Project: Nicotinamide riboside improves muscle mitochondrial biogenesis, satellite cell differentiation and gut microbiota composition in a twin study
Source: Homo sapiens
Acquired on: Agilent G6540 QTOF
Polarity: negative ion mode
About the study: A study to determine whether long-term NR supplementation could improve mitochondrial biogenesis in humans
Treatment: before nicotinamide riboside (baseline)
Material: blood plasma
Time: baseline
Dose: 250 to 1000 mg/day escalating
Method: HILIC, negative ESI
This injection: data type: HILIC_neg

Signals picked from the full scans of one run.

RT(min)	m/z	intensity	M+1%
1.16	634.334	1.2e3	-
1.17	566.346	5.0e3	-
1.18	356.996	1.4e3	-
1.18	510.254	1.2e3	-
1.19	548.999	1.3e3	-
1.20	564.330	5.9e3	30
1.20	382.996	1.3e3	-
1.22	540.331	1.2e4	30
1.22	608.317	2.3e3	-
1.22	530.302	1.2e3	-
1.23	612.331	2.2e3	48
1.24	318.990	1.2e3	-
1.24	226.996	1.2e3	-
1.25	588.330	5.8e3	34
1.25	405.000	1.3e3	-
1.26	636.349	1.8e3	-
1.27	568.362	1.6e4	32
1.27	590.344	2.0e3	31
1.27	314.991	1.5e3	-
1.28	1089.706	2.1e3	55
1.28	462.999	1.3e3	-
1.28	506.324	1.2e3	-
1.29	566.346	2.1e4	31
1.29	634.334	2.2e3	34
1.29	1087.691	2.2e3	63
1.29	586.314	1.5e3	-
1.31	244.987	1.6e3	-
1.31	554.345	1.6e3	-
1.31	632.317	1.5e3	-
1.32	564.331	2.1e4	31
1.32	1083.665	2.2e3	47
1.33	244.988	1.7e3	-
1.33	498.998	1.4e3	-
1.34	1059.664	3.7e3	63
1.34	294.985	1.6e3	-
1.34	390.999	1.4e3	-
1.35	540.331	4.3e4	27
1.35	356.999	1.7e3	-
1.35	1530.995	1.6e3	63
1.35	555.000	1.3e3	-
1.36	1035.662	5.9e3	56
1.36	480.311	1.9e3	-
1.38	530.301	1.5e3	39
1.39	608.319	2.8e3	28
1.39	538.314	1.8e3	-
1.40	526.319	1.5e3	-
1.40	336.993	1.3e3	-
1.42	584.356	2.3e3	37
1.43	186.104	1.3e3	-
1.43	400.994	1.2e3	-
1.46	386.994	1.3e3	-
1.47	89.024	1.5e3	-
1.47	512.301	1.4e3	-
1.47	452.997	1.2e3	-
1.48	490.996	1.4e3	-
1.49	436.992	1.3e3	-
1.50	378.998	1.4e3	-
1.50	350.993	1.3e3	-
1.51	574.251	1.8e3	-
1.51	576.249	1.3e3	-
1.51	222.766	1.2e3	-
1.51	478.995	1.2e3	-
1.52	466.995	1.2e3	-
1.56	408.991	1.3e3	-
1.57	322.992	1.3e3	-
1.58	357.055	6.5e3	-
1.58	333.094	3.3e3	-
1.58	289.068	2.1e3	-
1.58	324.992	1.5e3	-
1.59	243.062	3.7e3	-
1.70	376.990	1.3e3	-
1.72	390.996	1.3e3	-
1.79	185.031	1.3e3	-
1.81	524.278	3.7e3	27
1.85	500.278	3.1e3	47
1.87	356.996	1.3e3	-
1.88	480.309	1.5e3	-
1.88	294.985	1.2e3	-
1.89	432.994	1.3e3	-
1.90	478.294	2.6e3	26
1.97	476.279	3.9e3	26
1.97	263.104	3.8e3	-
1.99	296.998	1.4e3	-
1.99	472.997	1.2e3	-
2.01	440.997	1.4e3	-
2.02	452.279	1.7e3	-
2.05	376.987	1.3e3	-
2.06	318.987	1.4e3	-
2.08	458.991	1.3e3	-
2.12	376.989	1.2e3	-
2.13	182.032	1.3e3	-
2.19	324.992	1.3e3	-
2.21	356.997	1.2e3	-
2.23	408.993	1.3e3	-
2.24	390.998	1.4e3	-
2.34	308.998	1.4e3	-
2.40	482.993	1.2e3	-
2.51	209.067	5.2e3	-
2.51	199.038	2.2e3	-
2.52	250.994	1.2e3	-
2.55	452.997	1.3e3	-
2.57	408.993	1.2e3	-
2.58	300.994	1.2e3	-
2.59	228.038	1.3e3	-
2.77	244.987	1.3e3	-
2.78	350.995	1.2e3	-
2.81	268.987	1.4e3	-
2.83	585.001	1.3e3	-
2.96	622.996	1.3e3	-
2.97	368.994	1.2e3	-
2.98	244.987	1.5e3	-
3.02	326.991	1.3e3	-
3.02	186.104	1.2e3	-
3.14	264.991	1.3e3	-
3.16	196.947	1.4e3	-
3.17	800.651	2.4e3	-
3.18	716.688	2.4e3	-
3.18	632.728	2.1e3	-
3.18	718.687	1.4e3	-
3.18	1052.533	1.2e3	66
3.19	548.766	2.2e3	-
3.19	802.648	1.6e3	-
3.19	968.572	1.6e3	73
3.19	1306.415	1.3e3	-
3.19	1222.457	1.2e3	-
3.20	884.609	2.3e3	33
3.21	464.805	2.1e3	-
3.22	296.883	4.6e3	9
3.22	380.844	3.0e3	-
3.22	212.921	2.2e3	-
3.23	128.960	2.8e4	2
3.25	118.931	2.4e3	-
3.27	1002.082	1.6e3	-
3.28	108.902	5.6e3	-
3.28	1004.079	1.7e3	-
3.28	1006.079	1.4e3	-
3.38	110.899	5.2e3	-
3.38	283.083	2.5e3	-
3.38	955.971	1.5e3	-
3.38	470.992	1.2e3	-
3.39	132.868	1.5e3	-
3.39	368.989	1.3e3	-
3.39	522.999	1.2e3	-
3.40	92.928	2.6e3	-
3.40	134.865	1.7e3	-
3.40	332.697	1.5e3	-
3.40	258.765	1.3e3	-
3.40	540.996	1.2e3	-
3.40	482.559	1.2e3	-
3.40	300.994	1.2e3	-
3.41	308.998	1.3e3	-
3.41	268.989	1.3e3	-
3.41	334.996	1.2e3	-
3.42	434.992	1.2e3	-
3.43	408.994	1.4e3	-
3.43	597.003	1.2e3	-
3.44	94.925	1.6e3	-
3.44	358.995	1.4e3	-
3.44	456.993	1.2e3	-
3.44	424.993	1.2e3	-
3.45	487.000	1.3e3	-
3.45	318.986	1.2e3	-
3.46	391.000	1.4e3	-
3.46	396.994	1.3e3	-
3.46	284.998	1.3e3	-
3.48	498.999	1.3e3	-
3.49	440.996	1.2e3	-
3.50	520.998	1.2e3	-
3.51	458.994	1.3e3	-
3.55	444.993	1.2e3	-
3.62	587.002	1.2e3	-
3.65	350.995	1.5e3	-
3.66	326.991	1.7e3	-
3.72	243.063	3.2e3	-
3.72	374.991	1.3e3	-
3.74	300.993	1.4e3	-
3.77	406.997	1.3e3	-
3.81	338.992	1.4e3	-
3.81	318.987	1.3e3	-
3.84	218.989	1.2e3	-
3.87	68.996	3.8e3	-
3.90	408.993	1.5e3	-
3.91	194.989	1.8e3	-
3.91	294.985	1.4e3	-
3.92	186.104	1.3e3	-
3.94	264.993	1.9e3	-
3.94	268.987	1.5e3	-
3.94	356.996	1.4e3	-
3.98	91.004	7.6e3	-
3.98	162.983	1.5e3	-
3.98	374.991	1.3e3	-
3.98	334.994	1.2e3	-
4.01	338.998	1.2e3	-
4.05	522.997	1.3e3	-
4.06	406.996	1.3e3	-
4.07	394.990	1.2e3	-
4.08	478.995	1.3e3	-
4.09	491.000	1.3e3	-
4.10	494.993	1.4e3	-
4.13	276.992	1.7e3	-
4.14	244.987	2.0e3	-
4.14	482.994	1.3e3	-
4.15	391.000	1.2e3	-
4.16	472.999	1.4e3	-
4.16	376.990	1.4e3	-
4.18	418.995	1.3e3	-
4.20	294.985	1.4e3	-
4.20	203.082	1.3e3	-
4.21	967.005	1.4e3	-
4.23	268.987	1.3e3	-
4.23	394.984	1.3e3	-
4.32	144.991	1.7e3	-
4.32	552.995	1.2e3	-
4.35	966.001	4.1e3	-
4.42	294.986	1.4e3	-
4.45	128.035	2.4e3	-
4.47	326.991	1.4e3	-
4.57	996.822	1.6e3	-
4.58	588.897	4.4e3	-
4.59	316.948	9.5e3	-
4.59	384.935	6.4e3	15
4.60	112.986	4.9e4	2
4.60	180.973	7.0e3	7
4.61	248.961	1.3e4	-
4.61	520.910	4.8e3	-
4.62	452.923	5.9e3	12
4.65	860.847	2.0e3	-
4.65	1268.770	1.3e3	53
4.66	792.859	2.2e3	27
4.68	656.884	2.9e3	-
4.68	724.873	2.9e3	-
4.68	1064.809	1.8e3	27
4.69	1132.796	1.3e3	30
4.70	928.834	1.8e3	-
4.81	276.993	1.2e3	-
4.83	326.991	1.6e3	-
4.89	268.986	1.2e3	-
4.93	302.996	1.2e3	-
4.94	167.021	8.2e3	-
4.94	335.050	2.6e3	-
4.94	357.030	2.0e3	-
4.95	244.987	1.6e3	-
4.95	235.008	1.3e3	-
5.00	376.989	1.4e3	-
5.01	326.993	1.3e3	-
5.01	391.000	1.2e3	-
5.02	180.973	1.7e3	-
5.02	264.992	1.6e3	-
5.02	408.993	1.4e3	-
5.02	179.056	1.3e3	-
5.25	326.991	1.6e3	-
5.25	308.998	1.4e3	-
5.26	294.985	1.6e3	-
5.26	230.988	1.5e3	-
5.28	105.019	1.6e3	-
5.28	113.989	1.5e3	-
5.28	344.985	1.2e3	-
5.29	162.983	2.1e3	-
5.29	244.988	2.0e3	-
5.29	130.992	1.2e3	-
5.29	325.056	1.2e3	-
5.30	293.050	2.9e4	-
5.30	324.993	1.3e3	-
5.31	226.065	1.4e3	-
5.32	215.033	1.6e4	-
5.32	89.024	5.1e3	-
5.32	161.046	3.4e3	-
5.32	358.996	1.6e3	-
5.32	276.993	1.6e3	-
5.33	179.056	3.0e4	-
5.33	374.991	1.4e3	-
5.33	275.059	1.2e3	-
5.34	225.062	1.5e4	-
5.34	264.993	1.8e3	-
5.34	59.014	1.4e3	-
5.35	216.036	1.4e3	-
5.36	294.053	2.6e3	-
5.36	218.989	1.4e3	-
5.36	350.990	1.3e3	-
5.37	391.000	1.3e3	-
5.38	440.997	1.3e3	-
5.39	113.025	1.9e3	-
5.39	344.983	1.3e3	-
5.40	264.073	2.1e3	-
5.40	143.035	1.5e3	-
5.41	144.992	2.4e3	-
5.42	194.989	2.0e3	-
5.43	112.986	5.0e4	-
5.43	217.030	5.3e3	10
5.43	366.110	1.3e3	-
5.44	367.106	6.5e3	-
5.44	119.035	3.9e3	-
5.44	180.060	2.6e3	-
5.44	84.009	1.7e3	-
5.45	226.996	1.5e3	-
5.51	124.007	8.1e3	-
5.51	271.003	3.3e3	-
5.51	564.996	1.5e3	-
5.63	248.961	3.2e3	-
5.63	180.974	2.2e3	-
5.63	452.924	1.8e3	-
5.63	316.949	1.7e3	-
5.76	458.994	1.4e3	-
5.78	294.986	1.4e3	-
5.82	199.969	1.3e3	-
5.89	244.986	1.4e3	-
5.89	967.004	1.3e3	-
5.94	118.051	2.0e3	-
6.05	244.989	1.3e3	-
6.06	170.991	2.3e3	-
6.23	244.987	1.5e3	-
6.26	145.062	2.9e4	4
6.26	313.113	3.7e3	-
6.26	381.102	1.4e3	-
6.26	432.057	1.3e3	-
6.26	593.005	1.2e3	-
6.27	213.050	1.9e3	-
6.27	356.998	1.3e3	-
6.31	104.036	1.4e3	-
6.37	138.985	3.9e3	-
6.37	187.942	1.3e3	-
6.38	231.932	3.5e3	-
6.39	1383.030	1.5e3	51
6.39	1035.016	1.4e3	-
6.40	343.996	2.9e4	16
6.41	1037.022	4.4e3	42
6.41	690.006	3.5e3	-
6.41	1036.016	2.3e3	-
6.41	342.000	2.2e3	-
6.41	291.084	1.4e3	-
6.42	691.012	6.6e3	35
6.43	689.005	1.9e3	-
6.44	1059.005	1.7e3	41
6.47	712.995	2.6e3	-
6.52	366.986	1.6e3	-
6.61	344.994	1.5e3	-
6.95	154.062	5.4e3	-
7.11	173.104	2.2e3	-
7.27	276.993	1.3e3	-
7.29	294.984	1.3e3	-
7.42	244.987	1.2e3	-
7.47	308.999	1.3e3	-
7.56	158.978	1.8e3	-
7.56	272.960	1.3e3	-
7.66	347.002	2.6e3	15
7.87	374.991	1.2e3	-
7.88	162.983	1.3e3	-
7.92	194.928	2.5e4	-
7.92	96.960	8.3e3	-
7.92	196.924	2.3e3	-
7.92	216.911	1.9e3	-
7.92	336.861	1.4e3	-
8.10	174.956	3.6e3	-
8.11	304.914	3.0e3	-
8.11	434.872	2.6e3	-
9.86	268.986	1.3e3	-
10.50	244.987	1.7e3	-
10.52	144.992	1.8e3	-
10.66	244.986	1.6e3	-
10.71	944.942	1.6e3	20
10.77	994.939	1.9e3	31
10.87	372.997	1.2e3	-
10.97	444.982	1.3e3	-
11.03	382.997	1.3e3	-
11.04	420.998	1.4e3	-
11.05	180.990	1.4e3	-
11.06	623.002	1.3e3	-
11.06	594.978	1.3e3	-
11.07	430.990	1.3e3	-
11.07	330.985	1.2e3	-
11.08	244.987	3.4e3	-
11.08	356.997	1.4e3	-
11.08	396.994	1.3e3	-
11.09	494.980	1.7e3	-
11.09	258.999	1.3e3	-
11.09	340.995	1.3e3	-
11.11	422.997	1.3e3	-
11.11	446.993	1.3e3	-
11.12	230.988	1.8e3	-
11.12	472.999	1.3e3	-
11.12	354.991	1.3e3	-
11.12	474.993	1.3e3	-
11.12	370.998	1.2e3	-
11.14	394.982	2.5e3	-
11.14	388.996	1.4e3	-
11.14	468.992	1.2e3	-
11.16	570.996	1.3e3	-
11.17	424.992	1.4e3	-
11.17	452.998	1.3e3	-
11.17	423.000	1.2e3	-
11.18	566.999	1.3e3	-
11.18	510.996	1.2e3	-
11.19	344.983	2.4e3	-
11.19	542.996	1.4e3	-
11.19	226.995	1.3e3	-
11.19	338.996	1.2e3	-
11.21	280.986	1.7e3	-
11.21	470.995	1.3e3	-
11.21	538.995	1.2e3	-
11.21	346.995	1.2e3	-
